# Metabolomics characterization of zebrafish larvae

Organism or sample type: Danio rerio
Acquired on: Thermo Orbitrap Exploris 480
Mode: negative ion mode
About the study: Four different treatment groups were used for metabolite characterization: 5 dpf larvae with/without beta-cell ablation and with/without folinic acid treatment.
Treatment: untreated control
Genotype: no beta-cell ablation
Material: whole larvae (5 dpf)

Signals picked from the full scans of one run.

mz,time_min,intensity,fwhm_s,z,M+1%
171.030,7.46,1.0e5,11,-,-
99.009,7.46,9.6e4,4,-,-
445.098,7.46,9.0e4,5,-,-
337.054,7.46,7.1e4,3,-,-
223.046,7.46,7.0e4,8,-,-
108.013,7.47,5.6e5,4,-,-
141.017,7.47,2.4e5,4,-,-
342.071,7.47,5.8e4,5,-,-
240.977,7.49,3.9e5,4,-,-
273.465,7.49,1.7e5,3,-,-
246.489,7.49,1.1e5,4,-,-
219.062,7.49,8.4e4,4,-,-
267.048,7.49,7.3e4,3,-,-
709.121,7.50,1.1e5,4,-,-
233.155,7.50,6.4e4,6,-,-
311.080,7.51,5.0e5,3,-,-
319.091,7.51,4.9e5,3,-,-
445.053,7.51,3.3e5,4,-,-
635.187,7.51,3.1e5,4,-,-
312.083,7.51,2.9e5,3,-,-
312.579,7.51,2.1e5,4,-,-
316.589,7.51,1.9e5,3,-,-
623.166,7.51,1.8e5,4,-,-
357.104,7.51,1.5e5,4,-,-
70.800,7.51,9.2e4,3,-,-
735.170,7.51,8.1e4,3,-,-
633.126,7.51,6.8e4,4,-,-
240.485,7.51,6.3e4,5,-,-
212.085,7.52,3.4e5,4,-,-
402.011,7.52,2.1e5,6,1,16
269.089,7.52,1.8e5,5,-,-
184.010,7.52,1.5e5,11,-,-
201.026,7.52,1.3e5,14,-,-
333.029,7.52,1.3e5,4,-,-
373.102,7.52,1.3e5,4,-,-
256.902,7.52,8.9e4,10,-,-
283.264,7.52,8.6e4,10,-,-
310.578,7.52,8.2e4,3,-,-
285.114,7.52,7.7e4,4,-,-
272.089,7.52,7.5e4,3,-,-
634.185,7.52,6.8e4,3,-,-
672.059,7.52,6.8e4,3,-,-
331.126,7.52,6.6e4,3,-,-
255.039,7.52,6.5e4,5,-,-
334.027,7.52,6.1e4,3,-,-
350.107,7.53,4.2e5,4,-,-
885.980,7.53,2.4e5,5,-,-
159.077,7.53,2.2e5,5,-,-
494.001,7.53,1.5e5,4,-,-
886.133,7.53,1.3e5,3,-,-
347.121,7.53,1.2e5,4,-,-
257.114,7.53,1.1e5,4,-,-
337.082,7.53,9.6e4,4,-,-
885.904,7.53,6.9e4,8,-,-
358.085,7.53,6.2e4,3,-,-
450.162,7.53,6.1e4,4,-,-
301.108,7.53,5.5e4,5,-,-
121.033,7.54,1.5e5,8,-,-
166.094,7.54,9.0e4,3,-,-
349.104,7.54,7.1e4,5,-,-
105.019,7.54,6.9e4,13,-,-
188.035,7.54,5.9e4,3,-,-
137.028,7.55,5.5e5,9,-,-
189.052,7.55,4.7e5,3,-,-
166.088,7.55,4.6e5,5,-,-
132.030,7.55,3.7e5,5,-,-
141.017,7.55,2.8e5,8,-,-
271.070,7.55,2.8e5,5,1,17
265.068,7.55,2.6e5,3,-,-
258.075,7.55,2.4e5,4,-,-
886.212,7.55,2.4e5,5,-,-
252.924,7.55,2.2e5,5,-,-
112.052,7.55,1.9e5,5,-,-
365.135,7.55,1.9e5,5,-,-
886.057,7.55,1.9e5,7,-,-
179.038,7.55,1.8e5,4,-,-
255.233,7.55,1.8e5,12,-,-
206.103,7.55,1.7e5,4,-,-
261.132,7.55,1.5e5,3,-,-
291.168,7.55,1.4e5,3,-,-
250.021,7.55,1.4e5,5,-,-
886.365,7.55,1.4e5,4,-,-
91.044,7.55,1.4e5,5,-,-
334.436,7.55,1.1e5,5,-,-
119.017,7.55,1.1e5,8,-,-
359.109,7.55,1.1e5,3,-,-
212.065,7.55,1.0e5,3,-,-
94.981,7.55,1.0e5,6,-,-
457.085,7.55,9.3e4,3,-,-
165.085,7.55,9.2e4,4,-,-
146.082,7.55,9.1e4,5,-,-
418.584,7.55,8.7e4,8,-,-
893.593,7.55,7.9e4,5,-,-
184.028,7.55,6.6e4,4,-,-
202.090,7.55,6.3e4,9,-,-
288.051,7.55,6.0e4,5,-,-
356.099,7.55,5.9e4,3,-,-
169.995,7.55,5.4e4,8,-,-
198.050,7.55,5.3e4,3,-,-
226.050,7.55,5.2e4,4,-,-
